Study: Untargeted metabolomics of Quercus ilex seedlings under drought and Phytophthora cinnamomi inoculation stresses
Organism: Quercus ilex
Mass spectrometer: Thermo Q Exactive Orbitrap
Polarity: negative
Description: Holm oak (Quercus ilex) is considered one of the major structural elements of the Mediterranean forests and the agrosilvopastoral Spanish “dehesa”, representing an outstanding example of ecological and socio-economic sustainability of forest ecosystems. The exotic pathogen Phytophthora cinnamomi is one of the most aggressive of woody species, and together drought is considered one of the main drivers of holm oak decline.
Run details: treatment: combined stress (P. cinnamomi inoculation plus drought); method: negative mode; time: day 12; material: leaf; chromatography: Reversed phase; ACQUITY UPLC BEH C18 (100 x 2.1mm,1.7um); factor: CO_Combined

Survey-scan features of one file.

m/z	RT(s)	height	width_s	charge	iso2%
229.1442	499	8.9e5	3	-	-
112.4189	499	8.5e5	3	-	-
693.3846	499	5.6e6	3	1	-
761.3722	499	2.7e6	3	1	-
397.2202	499	1.4e6	3	1	-
781.3463	500	1.4e6	4	1	17
363.2748	500	6.5e5	9	-	-
747.3718	500	1.3e6	3	1	18
579.3014	500	8.4e5	6	1	-
355.2485	500	1.3e6	3	1	-
685.3720	500	1.2e6	3	1	37
831.3753	500	1.1e6	3	1	14
77.2695	500	9.3e5	3	-	-
385.9381	500	7.7e5	6	-	-
77.2681	500	7.2e5	3	-	-
117.9285	501	2.0e6	2	-	-
401.1811	502	1.4e6	3	1	-
102.9567	502	1.3e6	12	-	-
78.9589	502	2.1e6	15	-	-
405.2852	502	1.6e6	6	1	-
146.9384	502	8.9e5	155	-	-
113.5553	502	1.0e6	6	-	-
112.4191	502	1.0e6	2	-	-
110.9757	502	5.0e6	60	-	-
101.9336	502	1.9e6	5	-	-
357.2642	503	2.4e6	3	1	-
112.4202	503	9.5e5	2	-	-
102.9567	504	1.4e6	8	-	-
483.2443	504	6.9e5	3	1	-
99.9256	504	7.8e5	26	-	-
113.5539	505	7.4e5	3	-	-
577.2858	505	1.5e6	5	1	-
227.1650	506	2.4e6	3	1	-
693.3846	506	1.3e6	3	1	-
115.9205	507	3.2e6	3	-	-
239.1287	507	1.7e6	3	1	-
761.3721	507	8.5e5	3	1	-
112.4185	507	7.9e5	2	-	-
113.5567	507	7.5e5	3	-	-
113.5546	507	9.5e5	2	-	-
115.9205	508	3.3e6	2	-	-
553.3587	508	6.6e5	3	1	-
117.9285	508	2.3e6	10	-	-
153.0191	508	1.4e6	15	-	-
89.0243	509	1.4e6	3	-	-
287.2225	509	2.8e6	3	1	-
113.5548	510	9.5e5	3	-	-
113.0242	510	8.9e5	3	-	-
115.9205	510	3.6e6	3	-	-
389.2904	511	1.4e6	4	1	-
255.1058	511	1.1e6	3	1	-
78.9589	512	2.1e6	2	-	-
113.5567	512	9.5e5	2	-	-
551.3428	513	7.6e5	3	1	-
258.9154	513	7.0e5	159	-	-
115.9205	513	3.4e6	5	-	-
357.2642	513	3.0e6	5	1	-
117.9285	513	2.2e6	2	-	-
190.9283	513	1.9e6	170	-	-
89.0243	513	1.4e6	3	-	-
99.9256	513	7.6e5	10	-	-
113.5554	514	9.4e5	4	-	-
112.4190	515	9.6e5	6	-	-
823.1873	515	6.3e6	3	1	14
937.1800	515	1.0e6	3	-	-
117.9285	516	2.2e6	3	-	-
293.1757	516	5.2e6	3	1	2
361.1629	516	7.9e5	3	-	-
447.2597	516	6.6e5	3	1	-
78.9589	517	2.0e6	4	-	-
115.9205	517	3.5e6	2	-	-
112.4198	517	9.7e5	8	-	-
353.1601	518	8.8e5	3	1	-
78.9589	518	2.0e6	1	-	-
695.4005	518	8.1e5	4	1	-
391.3062	520	6.9e6	4	1	4
357.2642	521	3.9e6	3	1	-
153.0191	521	1.2e6	63	-	-
513.2698	521	7.2e5	3	1	-
113.5540	521	7.1e5	4	-	-
115.9205	521	3.6e6	3	-	-
112.9817	522	3.2e6	8	-	-
117.9285	522	2.3e6	8	-	-
99.9256	522	8.4e5	4	-	-
112.4214	523	7.1e5	2	-	-
313.0715	523	5.7e6	3	1	2
427.0642	523	8.6e5	3	1	-
937.1801	523	1.7e6	3	1	17
823.1874	524	6.6e6	3	1	14
89.0243	524	1.5e6	12	-	-
113.5554	524	1.1e6	11	-	-
577.2859	524	2.4e6	3	1	-
117.9285	525	2.3e6	4	-	-
99.9256	525	6.9e5	1	-	-
115.9205	525	3.5e6	5	-	-
115.9205	527	3.6e6	1	-	-
243.1599	527	9.5e5	3	1	-
194.0820	527	1.9e6	3	1	-
113.5553	527	1.1e6	4	-	-
112.4197	527	1.1e6	5	-	-
99.9256	527	7.9e5	3	-	-
308.0748	527	6.6e5	3	-	-
575.2703	528	8.4e5	3	1	-
115.9205	528	3.7e6	2	-	-
389.2905	530	4.6e6	3	1	-
99.9256	530	8.9e5	3	-	-
313.2381	530	1.2e6	3	1	-
113.5549	531	8.7e5	2	-	-
391.3063	531	2.8e6	3	1	-
110.9757	532	6.2e6	64	-	-
115.9205	532	4.1e6	3	-	-
112.4184	532	8.7e5	2	-	-
459.2022	532	1.0e6	2	1	-
99.9256	532	7.7e5	1	-	-
456.2187	533	1.2e6	3	1	-
99.9256	533	8.7e5	2	-	-
117.9285	534	2.2e6	7	-	-
445.2438	534	1.3e6	3	1	-
102.9567	534	1.5e6	6	-	-
115.9205	535	4.0e6	2	-	-
113.5557	535	1.1e6	3	-	-
368.9761	535	7.0e5	3	-	-
412.9661	535	1.9e6	3	1	-
395.2434	535	7.6e5	3	1	-
841.4585	537	2.7e6	3	1	15
389.2905	537	2.6e6	4	1	-
112.4192	537	1.4e6	2	-	-
89.0243	537	1.3e6	6	-	-
113.5561	538	1.4e6	1	-	-
909.4460	538	7.3e5	3	1	18
331.2485	539	8.3e5	3	1	-
78.9589	539	1.9e6	2	-	-
115.9205	540	4.1e6	5	-	-
99.9256	540	8.0e5	7	-	-
78.9589	541	2.0e6	2	-	-
115.9205	541	4.0e6	3	-	-
112.4197	541	1.1e6	4	-	-
841.4585	542	2.7e6	3	1	13
909.4457	542	8.9e5	3	1	-
269.1215	543	3.1e6	3	1	5
117.9285	543	2.2e6	7	-	-
208.0977	543	9.7e5	3	-	-
559.2753	544	4.6e6	4	1	-
102.9567	544	1.6e6	5	-	-
627.2629	544	1.1e6	3	1	-
115.9205	544	4.0e6	3	-	-
89.0243	545	1.3e6	8	-	-
113.5560	545	1.1e6	2	-	-
112.4210	545	8.5e5	1	-	-
677.3897	545	8.0e5	3	1	-
561.2913	546	3.5e6	6	1	8
313.2380	546	8.4e5	3	1	-
679.4053	546	3.5e6	3	1	10
747.3932	546	1.7e6	3	1	15
695.4004	546	1.4e6	3	1	11
446.2672	546	9.4e5	3	1	-
113.5545	546	9.3e5	2	-	-
493.2440	547	2.8e6	3	1	4
575.3066	547	7.7e5	3	1	-
197.9630	548	1.3e6	75	-	-
115.9205	548	4.2e6	2	-	-
339.2535	548	2.4e6	3	1	-
102.9567	548	1.5e6	6	-	-
115.9205	549	4.2e6	5	-	-
349.2146	549	1.9e6	3	1	37
309.2068	549	1.7e6	4	1	-
113.5553	549	1.2e6	2	-	-
112.4198	549	1.2e6	6	-	-
91.0036	550	5.4e6	31	-	-
117.9285	551	2.3e6	5	-	-
695.4004	552	1.2e6	3	1	10
89.0243	553	1.3e6	6	-	-
112.4197	553	9.3e5	5	-	-
629.2785	553	8.9e5	3	1	-
269.1310	553	3.8e6	3	1	-
561.2911	553	3.7e6	3	1	6
239.0671	553	1.7e6	3	1	-
575.2707	553	1.0e6	3	1	-
575.3063	553	1.2e6	3	1	-
113.5555	554	1.2e6	7	-	-
112.4197	554	1.1e6	2	-	-
112.4201	554	8.3e5	2	-	-
112.9818	555	3.6e6	9	-	-
233.1544	555	2.0e6	3	1	-
112.9896	556	3.1e6	76	-	-
112.4187	556	1.0e6	5	-	-
409.2567	556	8.3e5	3	1	-
341.2692	556	5.5e6	3	1	4
115.9205	556	4.2e6	4	-	-
117.9285	557	2.0e6	3	-	-
487.3424	557	7.2e5	2	1	-
117.9285	558	2.2e6	1	-	-
102.9567	558	1.5e6	5	-	-
115.9205	559	4.1e6	2	-	-
113.5565	559	1.0e6	5	-	-
283.1370	560	1.7e6	6	1	-
99.9256	560	9.0e5	22	-	-
387.2860	560	1.5e6	3	1	-
115.9205	561	4.2e6	3	-	-
78.9589	561	2.1e6	8	-	-
679.4054	561	8.3e5	3	1	-
487.3423	562	4.8e6	3	1	7
623.3171	562	1.1e6	3	1	-
533.3477	562	5.7e6	3	1	7
341.2692	562	4.4e6	3	1	4
112.9815	562	3.5e6	6	-	-
555.3295	562	2.3e6	3	1	7
113.5546	562	1.1e6	2	-	-
112.4191	562	1.1e6	2	-	-
117.9285	563	2.2e6	4	-	-
112.4206	564	8.8e5	2	-	-
102.9567	564	1.7e6	12	-	-
115.9205	565	4.2e6	3	-	-
184.9157	565	1.1e6	173	-	-
115.9205	566	4.4e6	3	-	-
113.5552	566	9.5e5	6	-	-
117.9285	568	2.0e6	2	-	-
413.2540	568	1.2e6	3	1	-
277.1441	568	1.0e6	3	1	-
89.0243	568	1.3e6	16	-	-
99.9256	568	8.9e5	8	-	-
115.9204	569	4.1e6	1	-	-
115.9205	570	4.1e6	1	-	-
341.2692	570	1.4e6	3	1	-
112.9817	570	3.3e6	11	-	-
313.2380	571	6.5e5	3	1	-
115.9205	572	4.5e6	4	-	-
113.0242	573	1.1e6	9	-	-
297.1525	573	6.4e6	3	1	2
99.9256	573	1.0e6	6	-	-
112.4183	574	9.2e5	3	-	-
102.9567	575	1.5e6	1	-	-
115.9205	575	4.4e6	4	-	-
112.4197	575	1.2e6	1	-	-
113.5555	575	1.2e6	6	-	-
313.2380	576	1.0e6	2	1	-
102.9567	576	1.5e6	3	-	-
221.1544	577	1.9e6	3	1	-
112.4186	577	1.0e6	2	-	-
422.3272	578	2.6e6	3	1	6
99.9256	578	8.5e5	3	-	-
117.9285	579	2.1e6	16	-	-
89.0243	579	1.2e6	10	-	-
291.1964	579	6.8e5	4	1	-
99.9256	580	8.5e5	3	-	-
115.9205	580	4.4e6	4	-	-
113.5554	580	1.2e6	5	-	-
112.9818	581	3.5e6	9	-	-
112.4181	581	8.0e5	3	-	-
361.1992	582	3.6e6	3	1	-
429.1865	582	1.5e6	3	1	-
112.4191	582	1.2e6	3	-	-
110.9757	582	6.6e6	30	-	-
115.9205	583	4.4e6	3	-	-
99.9256	583	9.0e5	2	-	-
112.4201	585	1.2e6	4	-	-
365.1398	585	1.1e6	5	1	-
669.3486	587	2.0e6	4	1	8
112.4191	587	1.2e6	3	-	-
89.0243	587	1.2e6	13	-	-
78.9589	587	2.0e6	29	-	-
115.9205	588	4.7e6	6	-	-
315.2536	588	9.6e5	2	1	-
113.5553	588	1.3e6	6	-	-
112.4199	592	1.0e6	2	-	-
241.0719	592	9.1e5	25	-	-
91.0036	594	5.4e6	12	-	-
198.9314	594	7.8e5	138	-	-
115.9205	594	4.8e6	4	-	-
78.9589	594	1.9e6	15	-	-
117.9285	595	2.0e6	13	-	-
295.2274	595	2.1e6	3	1	-
113.5559	595	1.2e6	3	-	-
112.4189	596	1.1e6	2	-	-
113.0242	596	9.6e5	3	-	-
89.0243	598	1.2e6	113	-	-
333.1349	598	4.2e6	2	1	-
401.1221	598	1.4e6	2	1	-
469.1097	598	7.2e5	2	-	-
669.3485	599	1.3e6	3	1	12
115.9205	600	5.1e6	3	-	-
131.9441	600	1.7e6	101	-	-
789.3520	600	7.6e6	2	1	12
154.9735	600	3.1e6	4	-	-
857.3393	600	2.3e6	2	1	12
773.3360	600	1.2e6	2	1	13
925.3268	600	8.4e5	2	1	-
711.3356	600	8.2e5	2	1	31
80.1544	600	7.2e5	2	-	-
113.5557	600	1.2e6	7	-	-
311.2224	601	1.3e6	2	1	-
297.1525	602	6.1e6	5	1	5
102.9319	602	9.9e5	199	-	-
99.9256	603	1.0e6	15	-	-
91.0036	603	4.8e6	2	-	-
379.1556	603	1.8e6	5	1	-
117.9286	603	1.8e6	52	-	-
112.4194	603	1.1e6	2	-	-
98.9390	603	1.0e6	67	-	-
115.9205	604	4.9e6	7	-	-
113.5546	605	1.1e6	3	-	-
419.3010	605	8.2e5	3	1	-
613.2801	605	1.2e6	2	1	16
562.3144	605	6.5e6	2	1	6
630.3018	605	1.2e6	2	1	-
789.3521	606	5.3e6	2	1	12
166.9935	606	4.6e6	18	1	-
857.3394	606	1.7e6	2	1	12
112.4197	606	1.0e6	3	-	-
773.3360	606	8.6e5	2	1	-
280.8979	606	6.7e5	40	-	-
474.2622	606	3.8e6	2	1	5
365.2303	607	2.4e6	2	1	-
433.2182	607	9.1e5	2	1	-
353.1754	607	6.2e6	2	1	3
539.3348	607	4.0e6	2	1	7
517.3527	607	3.6e6	2	1	-
607.3224	607	2.0e6	2	1	9
113.5555	609	1.1e6	4	-	-
112.4200	609	1.1e6	6	-	-
115.9205	609	4.7e6	4	-	-
611.2833	610	1.8e6	2	1	-
549.2831	610	1.5e6	2	1	33
645.2579	610	1.2e6	2	1	13
679.2702	610	7.4e5	2	1	-
110.9757	610	6.7e6	14	-	-
695.2865	610	2.3e6	2	1	10
99.9256	611	1.1e6	10	-	-
128.9495	611	8.5e5	148	-	-
306.9187	611	7.3e5	234	-	-
91.0036	611	4.7e6	3	-	-
212.9107	611	2.1e6	29	-	-
630.3022	612	1.6e6	2	1	-
474.2622	612	3.8e6	2	1	-
542.2494	612	7.7e5	2	1	-
132.9233	612	6.9e5	177	-	-
115.9205	613	5.3e6	10	-	-
91.0036	614	4.6e6	4	-	-
577.2682	614	3.3e6	3	1	5
113.5552	614	1.1e6	2	-	-
99.9256	614	1.1e6	6	-	-
593.2727	614	4.0e6	2	1	7
131.9442	614	1.8e6	13	1	-
277.1839	614	7.4e5	5	-	-
723.3801	615	5.6e6	2	1	12
266.9187	615	1.8e6	77	-	-
695.2865	615	1.8e6	3	1	8
539.3348	615	1.6e6	2	1	-
611.2831	615	1.4e6	2	1	-
645.2574	615	1.4e6	2	1	11
791.3675	615	1.2e6	2	1	-
607.3224	615	7.7e5	3	1	-
91.0035	615	3.9e6	1	-	-
471.3474	615	2.2e6	2	1	-
517.3527	615	1.5e6	2	1	-
549.2831	615	1.3e6	2	1	25
377.1610	616	1.5e6	2	1	-
553.2624	616	1.2e6	4	1	-
131.9442	616	1.8e6	22	-	-
299.2588	617	3.6e6	3	1	-
485.2753	617	2.9e6	4	1	6
110.9757	617	6.6e6	6	-	-
249.1495	617	8.0e5	2	1	-
248.0798	618	3.1e6	35	2	-
113.5565	618	1.0e6	5	-	-
478.3897	619	1.8e6	2	1	-
577.2682	620	2.0e6	2	1	-
173.9259	620	1.1e6	54	-	-
393.1714	620	7.0e6	13	1	-
723.3802	620	3.4e6	2	1	12
564.3301	620	3.1e6	2	1	6
112.4191	620	1.0e6	4	-	-
791.3676	620	9.2e5	2	1	-
461.1590	620	2.3e6	13	-	-
379.1555	620	1.4e6	5	-	-
99.9256	620	1.0e6	2	-	-
476.2780	621	2.4e6	2	1	-
279.1633	621	1.3e6	2	-	-
328.1831	621	7.3e5	10	-	-
101.9336	621	3.5e6	120	-	-
529.1459	621	1.1e6	13	1	-
112.4196	621	9.4e5	4	-	-
445.1436	621	6.7e5	10	1	87
597.1336	621	7.1e5	9	-	-
115.9205	622	5.2e6	2	-	-
91.0036	622	4.5e6	3	-	-
99.9256	622	1.0e6	5	-	-
112.4183	622	1.1e6	1	-	-
593.2728	623	1.8e6	3	1	7
519.3685	623	1.7e6	2	1	-
587.3560	623	1.4e6	2	1	-
115.9205	623	4.9e6	3	-	-
101.9336	624	3.1e6	1	-	-
629.3150	624	1.8e6	2	1	-
113.5559	625	1.3e6	4	-	-
112.4201	625	1.3e6	3	-	-
421.1875	625	9.1e5	2	1	-
699.3801	625	4.7e6	2	1	11
564.3302	625	4.3e6	2	1	5
767.3676	625	1.4e6	2	1	-
